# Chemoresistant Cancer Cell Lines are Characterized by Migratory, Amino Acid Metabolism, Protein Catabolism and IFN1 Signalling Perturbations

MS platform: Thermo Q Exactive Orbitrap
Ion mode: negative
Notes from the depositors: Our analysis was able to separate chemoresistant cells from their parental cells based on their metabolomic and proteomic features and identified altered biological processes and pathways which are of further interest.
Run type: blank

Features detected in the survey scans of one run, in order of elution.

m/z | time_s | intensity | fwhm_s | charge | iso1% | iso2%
138.9262 | 381 | 1.9e5 | 5 | - | - | -
92.0672 | 381 | 1.8e5 | 4 | - | - | -
411.6922 | 382 | 2.5e5 | 8 | - | - | -
284.8300 | 382 | 2.4e5 | 23 | - | - | -
510.4912 | 382 | 2.1e5 | 10 | - | - | -
116.9306 | 382 | 1.5e5 | 6 | - | - | -
116.9593 | 382 | 1.3e5 | 10 | - | - | -
228.8290 | 383 | 2.9e5 | 11 | - | - | -
177.0918 | 383 | 1.8e5 | 25 | - | - | -
739.4280 | 383 | 1.6e5 | 9 | - | - | -
473.6316 | 383 | 3.4e5 | 14 | - | - | -
585.5237 | 383 | 1.5e5 | 17 | - | - | -
171.1025 | 384 | 2.2e5 | 58 | - | - | -
122.0326 | 384 | 2.1e5 | 10 | - | - | -
218.8583 | 385 | 2.5e5 | 152 | - | - | -
365.7311 | 386 | 2.4e5 | 53 | - | - | -
228.9316 | 386 | 1.8e5 | 19 | - | - | -
265.1474 | 387 | 3.0e5 | 34 | - | - | -
381.2029 | 387 | 2.5e5 | 30 | - | - | -
221.8619 | 387 | 1.7e5 | 7 | - | - | -
103.9986 | 387 | 1.3e5 | 5 | - | - | -
549.2271 | 389 | 1.8e5 | 10 | - | - | -
481.5953 | 390 | 2.1e5 | 25 | - | - | -
409.6549 | 390 | 1.9e5 | 13 | - | - | -
231.8292 | 390 | 1.6e5 | 9 | - | - | -
396.6934 | 391 | 2.6e5 | 14 | - | - | -
376.7296 | 391 | 1.7e5 | 6 | - | - | -
139.0068 | 393 | 2.3e5 | 62 | - | - | -
180.8524 | 393 | 1.6e5 | 11 | - | - | -
388.7276 | 393 | 1.6e5 | 8 | - | - | -
298.1895 | 394 | 2.6e5 | 13 | - | - | -
650.4957 | 394 | 2.3e5 | 17 | - | - | -
105.9320 | 394 | 1.7e5 | 8 | - | - | -
367.7296 | 394 | 1.7e5 | 16 | - | - | -
372.7338 | 395 | 2.7e5 | 12 | - | - | -
292.8005 | 396 | 2.9e5 | 13 | - | - | -
204.8978 | 396 | 1.8e5 | 9 | - | - | -
503.5574 | 396 | 1.8e5 | 11 | - | - | -
126.9031 | 396 | 1.2e5 | 8 | - | - | -
390.6653 | 397 | 1.9e5 | 17 | - | - | -
241.8168 | 398 | 3.4e5 | 63 | - | - | -
226.7990 | 398 | 2.8e5 | 30 | - | - | -
501.5589 | 398 | 2.3e5 | 38 | - | - | -
114.9047 | 399 | 3.8e5 | 19 | - | - | -
206.0464 | 400 | 2.1e5 | 8 | - | - | -
188.8287 | 400 | 2.0e5 | 6 | - | - | -
182.8499 | 400 | 1.6e5 | 11 | - | - | -
538.4433 | 402 | 2.3e5 | 11 | - | - | -
124.9052 | 402 | 1.7e5 | 5 | - | - | -
240.7533 | 402 | 1.6e5 | 19 | - | - | -
173.0452 | 402 | 1.5e5 | 17 | - | - | -
228.8291 | 403 | 2.6e5 | 56 | - | - | -
123.8977 | 403 | 1.6e5 | 25 | - | - | -
205.8001 | 403 | 2.1e5 | 4 | - | - | -
194.8770 | 403 | 2.0e5 | 34 | - | - | -
453.3332 | 403 | 1.8e5 | 5 | - | - | -
221.8617 | 404 | 2.0e5 | 15 | - | - | -
225.1720 | 404 | 1.6e5 | 15 | - | - | -
284.8299 | 406 | 1.6e5 | 33 | - | - | -
585.2037 | 407 | 2.7e5 | 43 | - | - | -
235.1697 | 407 | 1.6e5 | 21 | - | - | -
408.6306 | 408 | 1.9e5 | 7 | - | - | -
170.9966 | 408 | 1.8e5 | 33 | - | - | -
232.8245 | 408 | 1.7e5 | 6 | - | - | -
741.5004 | 409 | 2.8e5 | 46 | - | - | -
376.7296 | 409 | 2.2e5 | 56 | - | - | -
382.7014 | 410 | 3.7e5 | 66 | - | - | -
282.8318 | 410 | 2.8e5 | 172 | - | - | -
213.8381 | 410 | 2.6e5 | 15 | - | - | -
327.6891 | 410 | 2.3e5 | 22 | - | - | -
409.6547 | 410 | 2.0e5 | 5 | - | - | -
180.8640 | 410 | 1.8e5 | 13 | - | - | -
92.0675 | 410 | 1.7e5 | 67 | - | - | -
118.9012 | 411 | 1.5e5 | 22 | - | - | -
154.0870 | 411 | 1.4e5 | 8 | - | - | -
292.7329 | 412 | 3.3e5 | 41 | - | - | -
372.2212 | 412 | 2.4e5 | 8 | - | - | -
436.5509 | 412 | 2.1e5 | 39 | - | - | -
192.8788 | 413 | 1.1e5 | 5 | - | - | -
219.8636 | 413 | 2.4e5 | 142 | - | - | -
265.1474 | 413 | 2.4e5 | 42 | - | - | -
480.6226 | 414 | 1.9e5 | 11 | - | - | -
288.1566 | 416 | 1.7e5 | 10 | - | - | -
228.9313 | 416 | 1.6e5 | 5 | - | - | -
124.9051 | 417 | 2.3e5 | 39 | - | - | -
385.7218 | 417 | 2.1e5 | 7 | - | - | -
408.6306 | 417 | 2.0e5 | 8 | - | - | -
233.8267 | 417 | 1.8e5 | 14 | - | - | -
235.1699 | 417 | 1.7e5 | 11 | - | - | -
123.8975 | 417 | 1.6e5 | 14 | - | - | -
171.8713 | 417 | 1.1e5 | 7 | - | - | -
477.6273 | 419 | 2.1e5 | 22 | - | - | -
138.9261 | 419 | 2.0e5 | 25 | - | - | -
221.8617 | 419 | 1.8e5 | 57 | - | - | -
263.7779 | 419 | 1.6e5 | 7 | - | - | -
169.8734 | 419 | 1.4e5 | 7 | - | - | -
232.8044 | 419 | 1.4e5 | 7 | - | - | -
126.9028 | 419 | 1.2e5 | 11 | - | - | -
262.8266 | 421 | 2.3e5 | 11 | - | - | -
139.8968 | 421 | 1.2e5 | 7 | - | - | -
264.8244 | 422 | 3.2e5 | 10 | - | - | -
216.7840 | 422 | 1.6e5 | 8 | - | - | -
164.9283 | 423 | 3.9e5 | 10 | - | - | -
130.9310 | 423 | 1.9e5 | 15 | - | - | -
294.6991 | 423 | 1.4e5 | 6 | - | - | -
319.7601 | 423 | 1.2e5 | 9 | - | - | -
241.2168 | 423 | 2.2e5 | 23 | - | - | -
549.2267 | 423 | 2.1e5 | 7 | - | - | -
390.6657 | 423 | 2.1e5 | 25 | - | - | -
182.8499 | 423 | 1.9e5 | 13 | - | - | -
166.9260 | 424 | 3.0e5 | 11 | - | - | -
485.5918 | 424 | 1.8e5 | 9 | - | - | -
650.4951 | 424 | 1.8e5 | 20 | - | - | -
154.0872 | 424 | 1.2e5 | 5 | - | - | -
187.8579 | 424 | 1.1e5 | 7 | - | - | -
177.0917 | 425 | 1.9e5 | 49 | - | - | -
103.9987 | 425 | 1.7e5 | 23 | - | - | -
205.7989 | 427 | 3.0e5 | 12 | - | - | -
292.8005 | 428 | 2.4e5 | 5 | - | - | -
324.7563 | 428 | 1.8e5 | 11 | - | - | -
294.7993 | 429 | 3.9e5 | 74 | - | - | -
225.1491 | 430 | 1.6e5 | 6 | - | - | -
160.9491 | 430 | 1.6e5 | 10 | - | - | -
240.7531 | 431 | 1.7e5 | 21 | - | - | -
115.0398 | 431 | 1.4e5 | 10 | - | - | -
483.5940 | 432 | 2.6e5 | 79 | - | - | -
221.1542 | 432 | 1.2e5 | 9 | - | - | -
741.5015 | 433 | 2.5e5 | 55 | - | - | -
187.8390 | 433 | 2.2e5 | 12 | - | - | -
198.8646 | 433 | 6.3e5 | 362 | - | - | -
473.3097 | 433 | 1.8e5 | 10 | - | - | -
205.8116 | 434 | 3.7e5 | 7 | - | - | -
173.0451 | 434 | 2.2e5 | 8 | - | - | -
278.7693 | 434 | 1.2e5 | 8 | - | - | -
233.8268 | 435 | 1.3e5 | 10 | - | - | -
632.3472 | 436 | 2.8e5 | 26 | - | - | -
481.5954 | 436 | 1.9e5 | 16 | - | - | -
171.1387 | 436 | 1.9e5 | 6 | - | - | -
538.4439 | 436 | 1.5e5 | 5 | - | - | -
263.7777 | 436 | 1.4e5 | 13 | - | - | -
207.8644 | 437 | 1.9e5 | 10 | - | - | -
386.6979 | 439 | 6.5e5 | 307 | - | - | -
583.5240 | 439 | 2.4e5 | 21 | - | - | -
501.5604 | 439 | 1.7e5 | 7 | - | - | -
390.6997 | 439 | 1.7e5 | 14 | - | - | -
367.7288 | 439 | 1.3e5 | 10 | - | - | -
169.8732 | 439 | 1.3e5 | 12 | - | - | -
372.7341 | 440 | 2.8e5 | 33 | - | - | -
385.7217 | 441 | 2.2e5 | 21 | - | - | -
205.8058 | 441 | 2.1e5 | 9 | - | - | -
292.8008 | 442 | 3.0e5 | 7 | - | - | -
226.7990 | 442 | 3.0e5 | 32 | - | - | -
579.5281 | 442 | 2.4e5 | 16 | - | - | -
154.0871 | 442 | 1.6e5 | 11 | - | - | -
171.1026 | 443 | 1.8e5 | 41 | - | - | -
225.1720 | 443 | 1.4e5 | 5 | - | - | -
213.8379 | 443 | 1.7e5 | 12 | - | - | -
180.8523 | 444 | 1.4e5 | 7 | - | - | -
160.9492 | 444 | 1.3e5 | 9 | - | - | -
284.8298 | 446 | 2.5e5 | 28 | - | - | -
363.7328 | 446 | 2.1e5 | 15 | - | - | -
263.7777 | 446 | 2.1e5 | 20 | - | - | -
173.0452 | 446 | 1.9e5 | 27 | - | - | -
239.8190 | 447 | 3.1e5 | 6 | - | - | -
549.2272 | 447 | 1.4e5 | 13 | - | - | -
298.1895 | 448 | 3.8e5 | 25 | - | - | -
166.9570 | 448 | 2.3e5 | 21 | - | - | -
204.8978 | 448 | 2.0e5 | 30 | - | - | -
294.1792 | 448 | 1.7e5 | 17 | - | - | -
116.9303 | 448 | 1.7e5 | 20 | - | - | -
240.7535 | 448 | 1.6e5 | 5 | - | - | -
501.5583 | 448 | 1.4e5 | 5 | - | - | -
159.0659 | 449 | 1.8e5 | 8 | - | - | -
241.2173 | 449 | 1.6e5 | 8 | - | - | -
205.8118 | 450 | 3.5e5 | 7 | - | - | -
219.8637 | 450 | 2.0e5 | 72 | - | - | -
225.1491 | 450 | 1.3e5 | 15 | - | - | -
114.9047 | 451 | 2.8e5 | 7 | - | - | -
130.9310 | 451 | 2.1e5 | 40 | - | - | -
292.7330 | 452 | 2.8e5 | 24 | - | - | -
225.1720 | 452 | 1.5e5 | 5 | - | - | -
215.8357 | 453 | 2.1e5 | 22 | - | - | -
284.2670 | 453 | 1.1e5 | 8 | - | - | -
139.0068 | 454 | 2.0e5 | 19 | - | - | -
124.9052 | 454 | 1.2e5 | 7 | - | - | -
294.7993 | 455 | 3.9e5 | 18 | - | - | -
292.8007 | 455 | 3.1e5 | 9 | - | - | -
597.3867 | 455 | 2.5e5 | 47 | - | - | -
123.8977 | 455 | 1.9e5 | 43 | - | - | -
205.7994 | 456 | 3.3e5 | 18 | - | - | -
410.5939 | 456 | 2.8e5 | 16 | - | - | -
203.8021 | 456 | 2.7e5 | 13 | - | - | -
294.7095 | 456 | 2.3e5 | 19 | - | - | -
258.7982 | 456 | 1.3e5 | 10 | - | - | -
372.7331 | 457 | 1.9e5 | 12 | - | - | -
228.8290 | 457 | 1.9e5 | 18 | - | - | -
121.0405 | 457 | 1.3e5 | 6 | - | - | -
180.8641 | 458 | 1.9e5 | 19 | - | - | -
404.6634 | 459 | 3.5e5 | 5 | - | - | -
202.1528 | 459 | 2.5e5 | 133 | - | - | -
180.8529 | 459 | 1.9e5 | 18 | - | - | -
205.8578 | 461 | 2.0e5 | 15 | - | - | -
203.8598 | 461 | 1.8e5 | 8 | - | - | -
146.0538 | 462 | 2.6e5 | 22 | - | - | -
292.8008 | 462 | 2.4e5 | 5 | - | - | -
322.7588 | 462 | 2.3e5 | 44 | - | - | -
137.9536 | 462 | 1.9e5 | 40 | - | - | -
381.2026 | 462 | 1.9e5 | 24 | - | - | -
138.9260 | 462 | 1.8e5 | 22 | - | - | -
477.6279 | 463 | 2.1e5 | 8 | - | - | -
118.9019 | 463 | 1.9e5 | 9 | - | - | -
225.1719 | 463 | 1.2e5 | 10 | - | - | -
226.7991 | 465 | 1.9e5 | 21 | - | - | -
235.1700 | 465 | 1.5e5 | 10 | - | - | -
587.2007 | 466 | 3.5e5 | 14 | - | - | -
212.8106 | 466 | 2.2e5 | 27 | - | - | -
367.7296 | 466 | 1.7e5 | 33 | - | - | -
187.8741 | 467 | 1.5e5 | 8 | - | - | -
406.6600 | 467 | 1.4e5 | 10 | - | - | -
396.6582 | 468 | 2.8e5 | 45 | - | - | -
414.5904 | 468 | 2.3e5 | 42 | - | - | -
213.7901 | 468 | 1.5e5 | 6 | - | - | -
124.9052 | 468 | 1.4e5 | 16 | - | - | -
204.8977 | 470 | 1.9e5 | 6 | - | - | -
288.1564 | 470 | 1.5e5 | 13 | - | - | -
205.8117 | 471 | 4.2e5 | 10 | - | - | -
143.1075 | 471 | 2.0e5 | 28 | - | - | -
652.4913 | 471 | 1.8e5 | 10 | - | - | -
298.6914 | 471 | 1.8e5 | 19 | - | - | -
481.5964 | 471 | 1.8e5 | 15 | - | - | -
390.6986 | 471 | 1.5e5 | 17 | - | - | -
241.2171 | 472 | 1.9e5 | 10 | - | - | -
169.8733 | 472 | 1.5e5 | 16 | - | - | -
92.0673 | 472 | 1.3e5 | 28 | - | - | -
597.3863 | 473 | 2.1e5 | 8 | - | - | -
225.1720 | 473 | 1.8e5 | 7 | - | - | -
189.8370 | 473 | 1.7e5 | 29 | - | - | -
228.9315 | 473 | 1.7e5 | 22 | - | - | -
180.9178 | 473 | 1.3e5 | 20 | - | - | -
632.3486 | 474 | 2.0e5 | 17 | - | - | -
121.9306 | 474 | 2.0e5 | 37 | - | - | -
180.8640 | 474 | 1.9e5 | 14 | - | - | -
294.7993 | 476 | 4.1e5 | 23 | - | - | -
114.9048 | 476 | 3.0e5 | 29 | - | - | -
139.0068 | 476 | 2.2e5 | 15 | - | - | -
385.7216 | 476 | 2.0e5 | 35 | - | - | -
215.8359 | 476 | 1.9e5 | 11 | - | - | -
230.8272 | 476 | 1.7e5 | 13 | - | - | -
188.8287 | 476 | 1.5e5 | 17 | - | - | -
192.8790 | 476 | 1.3e5 | 12 | - | - | -
172.0976 | 477 | 3.3e5 | 8 | - | - | -
282.8320 | 478 | 2.0e5 | 37 | - | - | -
436.5512 | 479 | 1.5e5 | 15 | - | - | -
265.1473 | 480 | 2.4e5 | 51 | - | - | -
585.2034 | 480 | 2.4e5 | 89 | - | - | -
280.7950 | 480 | 1.8e5 | 15 | - | - | -
171.1385 | 480 | 1.8e5 | 18 | - | - | -
185.6072 | 480 | 1.7e5 | 30 | - | - | -
205.8117 | 482 | 3.6e5 | 8 | - | - | -
294.7371 | 482 | 3.0e5 | 8 | - | - | -
263.7777 | 482 | 2.1e5 | 120 | - | - | -
173.0452 | 482 | 1.9e5 | 26 | - | - | -
241.2171 | 482 | 1.6e5 | 13 | - | - | -
184.9676 | 482 | 2.6e5 | 18 | - | - | -
118.9333 | 482 | 1.8e5 | 22 | - | - | -
228.2044 | 482 | 1.6e5 | 9 | - | - | -
143.0347 | 483 | 3.0e5 | 26 | - | - | -
222.8037 | 483 | 2.8e5 | 94 | - | - | -
284.8298 | 483 | 1.8e5 | 10 | - | - | -
138.9260 | 484 | 2.0e5 | 24 | - | - | -
177.0919 | 484 | 1.4e5 | 5 | - | - | -
205.8059 | 485 | 1.9e5 | 9 | - | - | -
258.7983 | 485 | 1.8e5 | 15 | - | - | -
203.8084 | 485 | 1.8e5 | 9 | - | - | -
162.9599 | 485 | 1.7e5 | 13 | - | - | -
426.5616 | 486 | 1.6e5 | 18 | - | - | -
535.2889 | 487 | 2.4e5 | 46 | - | - | -
143.0709 | 487 | 1.4e5 | 6 | - | - | -
115.0398 | 488 | 2.6e5 | 25 | - | - | -
180.9178 | 488 | 1.7e5 | 15 | - | - | -
159.0659 | 488 | 1.7e5 | 8 | - | - | -
126.9030 | 488 | 1.3e5 | 8 | - | - | -
116.9594 | 488 | 1.2e5 | 13 | - | - | -
404.6631 | 489 | 1.6e5 | 15 | - | - | -
559.5649 | 490 | 1.8e5 | 14 | - | - | -
365.7311 | 491 | 2.5e5 | 65 | - | - | -
180.8640 | 491 | 1.8e5 | 11 | - | - | -
284.2675 | 491 | 1.1e5 | 9 | - | - | -
215.8356 | 492 | 2.1e5 | 22 | - | - | -
626.3554 | 492 | 1.6e5 | 14 | - | - | -
213.8381 | 492 | 2.1e5 | 11 | - | - | -
203.8140 | 493 | 2.9e5 | 5 | - | - | -
123.8969 | 493 | 2.0e5 | 33 | - | - | -
221.8617 | 494 | 1.5e5 | 16 | - | - | -
118.9333 | 495 | 1.6e5 | 27 | - | - | -
402.6648 | 495 | 1.4e5 | 8 | - | - | -
225.1490 | 495 | 1.2e5 | 12 | - | - | -
187.8390 | 496 | 1.5e5 | 15 | - | - | -
143.1074 | 496 | 1.4e5 | 13 | - | - | -
381.2026 | 496 | 1.3e5 | 4 | - | - | -
212.8106 | 497 | 2.0e5 | 19 | - | - | -
188.8287 | 498 | 2.0e5 | 10 | - | - | -
204.8979 | 498 | 1.7e5 | 19 | - | - | -
299.7630 | 500 | 2.9e5 | 22 | - | - | -
162.9599 | 500 | 1.8e5 | 13 | - | - | -
473.6319 | 501 | 2.3e5 | 11 | - | - | -
322.7584 | 501 | 1.8e5 | 15 | - | - | -
317.7283 | 501 | 1.5e5 | 15 | - | - | -
174.9126 | 501 | 1.2e5 | 12 | - | - | -
121.0293 | 502 | 1.9e5 | 4 | - | - | -
303.7917 | 502 | 1.8e5 | 11 | - | - | -
357.6811 | 502 | 1.0e5 | 6 | - | - | -
192.8788 | 502 | 2.2e5 | 15 | - | - | -
228.2045 | 502 | 2.0e5 | 32 | - | - | -
226.7993 | 502 | 1.9e5 | 12 | - | - | -
581.5258 | 502 | 1.4e5 | 14 | - | - | -
189.8370 | 503 | 1.5e5 | 32 | - | - | -
180.8641 | 504 | 2.1e5 | 13 | - | - | -
154.0871 | 504 | 1.5e5 | 6 | - | - | -
138.9260 | 504 | 1.5e5 | 5 | - | - | -
320.7615 | 504 | 1.4e5 | 9 | - | - | -
284.8299 | 505 | 1.5e5 | 7 | - | - | -
212.8239 | 506 | 1.7e5 | 8 | - | - | -
124.9052 | 507 | 2.0e5 | 17 | - | - | -
394.6956 | 507 | 1.9e5 | 29 | - | - | -
159.0660 | 507 | 1.4e5 | 6 | - | - | -
116.9592 | 507 | 1.3e5 | 8 | - | - | -
221.8618 | 507 | 1.2e5 | 5 | - | - | -
327.6893 | 508 | 1.7e5 | 24 | - | - | -
119.0348 | 509 | 1.3e5 | 5 | - | - | -
177.0918 | 510 | 1.5e5 | 12 | - | - | -
240.7535 | 510 | 1.3e5 | 16 | - | - | -
288.1564 | 511 | 1.9e5 | 36 | - | - | -
171.1024 | 511 | 1.7e5 | 38 | - | - | -
426.5619 | 511 | 1.6e5 | 12 | - | - | -
176.8605 | 511 | 1.2e5 | 19 | - | - | -
121.0292 | 511 | 1.2e5 | 8 | - | - | -
228.9317 | 512 | 1.5e5 | 7 | - | - | -
171.1386 | 512 | 1.5e5 | 35 | - | - | -
385.7218 | 513 | 1.8e5 | 17 | - | - | -
139.9504 | 513 | 1.4e5 | 29 | - | - | -
187.8575 | 513 | 1.3e5 | 9 | - | - | -
282.8320 | 514 | 2.3e5 | 25 | - | - | -
114.9318 | 514 | 1.9e5 | 7 | - | - | -
118.9022 | 514 | 1.4e5 | 13 | - | - | -
115.0399 | 514 | 1.2e5 | 11 | - | - | -
632.3471 | 515 | 2.1e5 | 14 | - | - | -
230.8268 | 515 | 1.4e5 | 5 | - | - | -
204.8979 | 516 | 2.1e5 | 20 | - | - | -
141.9493 | 516 | 1.3e5 | 9 | - | - | -
205.7949 | 517 | 1.7e5 | 18 | - | - | -
138.9260 | 518 | 2.1e5 | 14 | - | - | -
298.1896 | 518 | 2.1e5 | 23 | - | - | -
180.9177 | 518 | 1.5e5 | 18 | - | - | -
626.3542 | 519 | 1.5e5 | 5 | - | - | -
143.9187 | 520 | 4.3e5 | 18 | - | - | -
294.7991 | 520 | 3.4e5 | 7 | - | - | -
121.9307 | 520 | 1.7e5 | 49 | - | - | -
125.8931 | 520 | 1.6e5 | 8 | - | - | -
172.9575 | 520 | 1.1e5 | 5 | - | - | -
741.5009 | 521 | 1.8e5 | 87 | - | - | -
162.9600 | 521 | 1.7e5 | 18 | - | - | -
235.1694 | 522 | 1.1e5 | 5 | - | - | -
392.6984 | 523 | 1.9e5 | 5 | - | - | -
501.5605 | 523 | 1.8e5 | 8 | - | - | -
123.8972 | 523 | 1.7e5 | 26 | - | - | -
284.8300 | 524 | 1.9e5 | 14 | - | - | -
225.1491 | 524 | 1.8e5 | 6 | - | - | -
192.8789 | 524 | 1.4e5 | 9 | - | - | -
114.8916 | 524 | 1.2e5 | 7 | - | - | -
203.8141 | 527 | 3.8e5 | 7 | - | - | -
187.8575 | 527 | 1.5e5 | 25 | - | - | -
292.0106 | 527 | 1.4e5 | 8 | - | - | -
327.6893 | 527 | 1.3e5 | 4 | - | - | -
114.9047 | 529 | 3.0e5 | 25 | - | - | -
121.0292 | 529 | 1.8e5 | 12 | - | - | -
436.5509 | 529 | 1.6e5 | 7 | - | - | -
92.0671 | 529 | 1.4e5 | 73 | - | - | -
138.9260 | 529 | 1.4e5 | 5 | - | - | -
173.0452 | 530 | 2.3e5 | 31 | - | - | -
488.5985 | 531 | 2.4e5 | 14 | - | - | -
143.1075 | 531 | 1.4e5 | 13 | - | - | -
118.9017 | 532 | 1.6e5 | 11 | - | - | -
186.9052 | 532 | 1.4e5 | 24 | - | - | -
293.7703 | 532 | 8.2e5 | 343 | - | - | -
372.2211 | 532 | 6.5e5 | 85 | - | - | -
228.2044 | 532 | 2.5e5 | 5 | - | - | -
215.8357 | 532 | 2.2e5 | 23 | - | - | -
392.6983 | 532 | 2.0e5 | 13 | - | - | -
188.8288 | 532 | 2.0e5 | 25 | - | - | -
385.7219 | 532 | 1.9e5 | 5 | - | - | -
473.6323 | 532 | 1.6e5 | 6 | - | - | -
189.8370 | 532 | 1.5e5 | 14 | - | - | -
292.7329 | 533 | 3.3e5 | 189 | - | - | -
265.1473 | 533 | 1.8e5 | 45 | - | - | -
278.7970 | 534 | 7.3e5 | 218 | - | - | -
294.7301 | 535 | 4.9e5 | 414 | - | - | -
205.8689 | 535 | 3.1e5 | 10 | - | - | -
119.9513 | 535 | 1.9e5 | 54 | - | - | -
212.8106 | 535 | 1.7e5 | 59 | - | - | -
